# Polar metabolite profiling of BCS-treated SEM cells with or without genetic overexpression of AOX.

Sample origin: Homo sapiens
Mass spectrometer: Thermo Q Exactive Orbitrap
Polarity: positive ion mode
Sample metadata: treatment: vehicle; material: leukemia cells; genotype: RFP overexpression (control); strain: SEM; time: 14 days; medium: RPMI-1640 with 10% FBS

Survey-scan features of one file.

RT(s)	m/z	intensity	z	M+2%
359	189.993	5.6e4	-	-
359	188.128	5.5e4	-	-
359	255.159	4.8e4	-	-
359	696.944	4.7e4	-	-
361	231.097	3.8e5	-	-
361	244.190	3.5e5	-	-
361	331.001	1.5e5	-	-
361	647.454	1.1e5	-	-
361	74.086	1.0e5	-	-
361	391.001	8.7e4	-	-
361	209.153	8.0e4	-	-
361	181.122	6.9e4	-	-
361	294.226	6.8e4	-	-
361	169.122	5.6e4	-	-
361	354.335	5.6e4	-	-
361	247.087	5.6e4	-	-
361	247.042	5.5e4	-	-
361	165.113	5.3e4	-	-
361	248.169	5.2e4	-	-
361	336.325	5.2e4	-	-
361	506.256	5.0e4	-	-
361	184.112	4.9e4	-	-
361	216.123	3.9e4	-	-
362	176.139	5.7e5	-	-
362	127.072	5.7e5	-	-
362	630.044	2.4e5	1	-
362	131.081	1.3e5	-	-
362	460.202	1.2e5	-	-
362	200.164	9.1e4	-	-
362	221.092	8.6e4	-	-
362	219.056	7.6e4	-	-
362	253.179	6.9e4	-	-
362	794.540	5.7e4	-	-
362	311.184	5.5e4	-	-
362	123.040	5.3e4	-	-
362	344.205	5.2e4	-	-
362	137.112	5.0e4	-	-
362	450.932	5.0e4	-	-
362	247.226	4.8e4	-	-
362	126.091	4.8e4	-	-
